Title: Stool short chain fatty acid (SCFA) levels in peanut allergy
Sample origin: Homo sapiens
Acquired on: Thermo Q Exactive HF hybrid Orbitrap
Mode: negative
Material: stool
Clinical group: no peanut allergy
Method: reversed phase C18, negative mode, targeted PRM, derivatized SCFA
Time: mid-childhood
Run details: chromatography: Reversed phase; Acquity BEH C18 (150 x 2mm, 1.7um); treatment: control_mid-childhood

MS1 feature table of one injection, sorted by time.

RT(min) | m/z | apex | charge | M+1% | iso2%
6.01 | 254.9417 | 7.0e3 | - | - | -
6.01 | 240.9248 | 6.7e3 | - | - | -
6.01 | 237.8976 | 5.5e3 | - | - | -
6.01 | 288.9150 | 5.3e3 | - | - | -
6.02 | 239.1289 | 6.8e3 | - | - | -
6.02 | 366.8880 | 5.7e3 | - | - | -
6.02 | 320.0659 | 7.7e3 | - | - | -
6.02 | 248.9096 | 5.2e3 | - | - | -
6.02 | 382.9120 | 5.0e3 | - | - | -
6.03 | 235.9904 | 1.3e4 | - | - | -
6.03 | 317.8926 | 6.3e3 | - | - | -
6.03 | 165.9300 | 5.8e3 | - | - | -
6.03 | 216.9370 | 5.3e3 | - | - | -
6.03 | 184.9181 | 5.1e3 | - | - | -
6.03 | 195.1697 | 5.7e3 | - | - | -
6.03 | 332.9326 | 5.4e3 | - | - | -
6.03 | 198.9223 | 5.2e3 | - | - | -
6.04 | 182.9212 | 1.2e4 | - | - | -
6.04 | 265.1310 | 1.0e4 | - | - | -
6.04 | 171.0194 | 5.9e3 | - | - | -
6.04 | 265.9280 | 5.6e3 | - | - | -
6.04 | 367.1013 | 5.3e3 | - | - | -
6.04 | 192.9706 | 7.9e3 | - | - | -
6.04 | 152.9246 | 7.6e3 | - | - | -
6.04 | 336.1683 | 6.1e3 | - | - | -
6.05 | 283.9472 | 7.3e3 | - | - | -
6.05 | 207.9843 | 6.5e3 | - | - | -
6.05 | 324.9430 | 6.5e3 | - | - | -
6.05 | 180.8129 | 5.2e3 | - | - | -
6.05 | 189.1320 | 2.3e4 | - | - | -
6.05 | 224.9132 | 6.8e3 | - | - | -
6.05 | 433.8373 | 5.0e3 | - | - | -
6.06 | 354.8963 | 6.4e3 | - | - | -
6.06 | 419.2421 | 5.0e3 | - | - | -
6.06 | 400.9099 | 8.0e3 | - | - | -
6.06 | 253.1758 | 6.8e3 | - | - | -
6.06 | 355.8557 | 6.5e3 | - | - | -
6.06 | 411.8554 | 5.7e3 | - | - | -
6.06 | 316.8971 | 5.5e3 | - | - | -
6.07 | 186.1130 | 5.8e3 | - | - | -
6.07 | 267.8871 | 5.7e3 | - | - | -
6.07 | 207.9758 | 5.0e3 | - | - | -
6.07 | 322.1524 | 1.2e4 | - | - | -
6.08 | 180.9230 | 2.8e4 | - | - | -
6.08 | 240.9942 | 1.3e4 | - | - | -
6.08 | 244.8882 | 5.6e3 | - | - | -
6.08 | 481.8773 | 5.1e3 | - | - | -
6.08 | 183.9126 | 5.0e3 | - | - | -
6.09 | 334.0662 | 1.4e4 | - | - | -
6.09 | 323.1616 | 8.8e3 | - | - | -
6.09 | 362.1841 | 8.0e3 | - | - | -
6.09 | 307.1053 | 1.5e4 | - | - | -
6.09 | 216.9370 | 5.5e3 | - | - | -
6.09 | 291.0740 | 5.2e3 | - | - | -
6.10 | 153.9960 | 1.3e4 | - | - | -
6.10 | 417.9257 | 1.0e4 | - | - | -
6.10 | 396.8824 | 7.9e3 | - | - | -
6.10 | 198.9223 | 5.3e3 | - | - | -
6.10 | 363.8700 | 7.8e3 | - | - | -
6.10 | 377.8580 | 6.0e3 | - | - | -
6.10 | 270.9488 | 5.8e3 | - | - | -
6.11 | 323.9386 | 6.3e3 | - | - | -
6.11 | 301.9415 | 5.3e3 | - | - | -
6.12 | 244.9603 | 5.3e3 | - | - | -
6.12 | 353.1473 | 1.3e4 | - | - | -
6.13 | 252.0991 | 3.6e4 | 1 | 14 | -
6.13 | 199.8992 | 1.1e4 | - | - | -
6.13 | 438.8745 | 7.3e3 | - | - | -
6.13 | 315.0952 | 7.1e3 | - | - | -
6.13 | 443.8316 | 5.7e3 | - | - | -
6.13 | 433.8372 | 5.1e3 | - | - | -
6.13 | 263.1503 | 1.1e4 | - | - | -
6.13 | 421.8429 | 5.2e3 | - | - | -
6.13 | 259.9195 | 5.2e3 | - | - | -
6.14 | 296.0891 | 1.3e4 | - | - | -
6.14 | 180.8126 | 6.9e3 | - | - | -
6.14 | 333.8955 | 6.7e3 | - | - | -
6.14 | 272.9445 | 5.7e3 | - | - | -
6.14 | 334.8810 | 5.0e3 | - | - | -
6.15 | 174.9155 | 2.0e4 | - | - | -
6.15 | 180.9305 | 9.0e3 | - | - | -
6.15 | 235.8635 | 8.4e3 | - | - | -
6.15 | 292.8707 | 5.0e3 | - | - | -
6.15 | 199.8989 | 9.6e3 | - | - | -
6.15 | 208.0725 | 6.5e3 | - | - | -
6.15 | 420.8603 | 6.2e3 | - | - | -
6.16 | 191.1446 | 1.1e4 | - | - | -
6.16 | 357.1211 | 6.7e3 | - | - | -
6.16 | 256.9373 | 6.2e3 | - | - | -
6.16 | 248.9096 | 5.3e3 | - | - | -
6.16 | 373.2561 | 5.2e3 | - | - | -
6.16 | 277.0946 | 1.5e4 | - | - | -
6.16 | 210.9369 | 9.2e3 | - | - | -
6.16 | 323.9008 | 6.5e3 | - | - | -
6.16 | 165.9299 | 5.5e3 | - | - | -
6.16 | 225.0618 | 5.0e3 | - | - | -
6.17 | 237.9561 | 5.6e3 | - | - | -
6.17 | 294.0736 | 5.5e3 | - | - | -
6.17 | 228.9941 | 5.0e3 | - | - | -
6.17 | 235.9625 | 5.0e3 | - | - | -
6.18 | 199.8991 | 1.0e4 | - | - | -
6.18 | 323.1616 | 9.1e3 | - | - | -
6.18 | 423.0082 | 6.1e3 | - | - | -
6.18 | 344.1103 | 5.8e3 | - | - | -
6.18 | 155.8734 | 5.4e3 | - | - | -
6.18 | 193.9263 | 5.3e3 | - | - | -
6.18 | 250.0471 | 8.5e3 | - | - | -
6.18 | 489.8717 | 6.9e3 | - | - | -
6.18 | 352.1632 | 6.9e3 | - | - | -
6.18 | 415.8673 | 6.1e3 | - | - | -
6.18 | 345.8646 | 5.8e3 | - | - | -
6.18 | 207.9758 | 5.6e3 | - | - | -
6.18 | 239.1229 | 5.1e3 | - | - | -
6.19 | 315.8642 | 5.6e3 | - | - | -
6.19 | 171.0657 | 2.7e4 | - | - | -
6.19 | 241.1023 | 2.0e4 | - | - | -
6.19 | 265.9109 | 9.4e3 | - | - | -
6.19 | 276.9225 | 5.2e3 | - | - | -
6.19 | 363.8763 | 5.1e3 | - | - | -
6.19 | 189.8885 | 5.1e3 | - | - | -
6.20 | 334.0879 | 9.3e3 | - | - | -
6.20 | 352.8727 | 7.9e3 | - | - | -
6.20 | 355.8558 | 5.5e3 | - | - | -
6.20 | 276.9800 | 5.3e3 | - | - | -
6.20 | 288.9150 | 5.2e3 | - | - | -
6.20 | 238.0833 | 1.9e4 | - | - | -
6.20 | 311.0824 | 1.6e4 | - | - | -
6.20 | 182.9212 | 1.2e4 | - | - | -
6.20 | 374.0782 | 9.0e3 | - | - | -
6.20 | 362.1477 | 6.2e3 | - | - | -
6.20 | 334.8811 | 5.9e3 | - | - | -
6.20 | 284.9322 | 6.0e3 | - | - | -
6.20 | 287.9130 | 5.6e3 | - | - | -
6.20 | 342.8253 | 5.2e3 | - | - | -
6.21 | 240.0449 | 6.4e3 | - | - | -
6.21 | 240.9248 | 5.0e3 | - | - | -
6.22 | 347.0591 | 1.1e4 | - | - | -
6.22 | 222.8858 | 7.7e3 | - | - | -
6.22 | 401.0723 | 5.2e3 | - | - | -
6.22 | 215.0097 | 2.6e4 | - | - | -
6.22 | 249.0303 | 5.6e3 | - | - | -
6.22 | 179.0344 | 5.5e3 | - | - | -
6.23 | 174.9965 | 2.6e4 | - | - | -
6.23 | 355.9569 | 1.8e4 | - | - | -
6.23 | 181.0157 | 1.3e4 | - | - | -
6.23 | 325.0559 | 1.2e4 | - | - | -
6.23 | 261.1347 | 9.8e3 | - | - | -
6.23 | 180.8123 | 7.3e3 | - | - | -
6.23 | 356.9650 | 6.1e3 | - | - | -
6.23 | 166.0138 | 6.0e3 | - | - | -
6.23 | 193.9318 | 5.5e3 | - | - | -
6.23 | 258.0654 | 5.1e3 | - | - | -
6.23 | 353.9592 | 2.6e4 | - | - | -
6.23 | 354.9672 | 8.7e3 | - | - | -
6.23 | 443.8315 | 5.9e3 | - | - | -
6.24 | 320.0640 | 1.9e4 | - | - | -
6.24 | 456.8621 | 8.8e3 | - | - | -
6.24 | 191.1445 | 7.8e3 | - | - | -
6.24 | 312.0665 | 7.1e3 | - | - | -
6.24 | 366.8878 | 5.2e3 | - | - | -
6.24 | 301.9186 | 2.1e4 | - | - | -
6.24 | 294.9853 | 1.5e4 | - | - | -
6.24 | 199.8992 | 9.0e3 | - | - | -
6.25 | 421.8425 | 6.9e3 | - | - | -
6.25 | 254.9417 | 6.4e3 | - | - | -
6.25 | 208.0725 | 6.2e3 | - | - | -
6.25 | 162.8383 | 5.8e3 | - | - | -
6.25 | 243.0108 | 7.9e3 | - | - | -
6.26 | 309.0845 | 1.0e4 | - | - | -
6.26 | 326.0746 | 7.5e3 | - | - | -
6.26 | 356.9245 | 6.3e3 | - | - | -
6.26 | 468.8974 | 6.2e3 | - | - | -
6.26 | 390.8925 | 5.7e3 | - | - | -
6.26 | 298.8877 | 5.6e3 | - | - | -
6.26 | 294.8854 | 1.3e4 | - | - | -
6.27 | 366.9313 | 9.9e3 | - | - | -
6.27 | 365.8893 | 9.4e3 | - | - | -
6.27 | 196.9465 | 9.2e3 | - | - | -
6.27 | 366.1787 | 8.1e3 | - | - | -
6.27 | 299.0556 | 5.8e3 | - | - | -
6.27 | 453.9270 | 5.3e3 | - | - | -
6.27 | 276.9800 | 5.1e3 | - | - | -
6.27 | 344.9794 | 5.0e3 | - | - | -
6.28 | 264.9096 | 6.5e3 | - | - | -
6.28 | 380.9233 | 5.8e3 | - | - | -
6.28 | 296.0890 | 1.5e4 | - | - | -
6.28 | 336.1682 | 1.2e4 | - | - | -
6.28 | 199.0431 | 9.7e3 | - | - | -
6.28 | 178.9935 | 6.0e3 | - | - | -
6.29 | 322.1524 | 1.9e4 | - | - | -
6.29 | 199.8992 | 1.0e4 | - | - | -
6.29 | 357.1249 | 8.0e3 | - | - | -
6.29 | 183.9126 | 6.0e3 | - | - | -
6.29 | 318.8754 | 5.5e3 | - | - | -
6.29 | 199.0972 | 5.0e3 | - | - | -
6.30 | 291.1103 | 2.2e4 | - | - | -
6.30 | 322.1154 | 8.8e3 | - | - | -
6.30 | 351.1475 | 5.7e3 | - | - | -
6.31 | 282.1291 | 1.2e4 | - | - | -
6.31 | 237.9561 | 5.0e3 | - | - | -
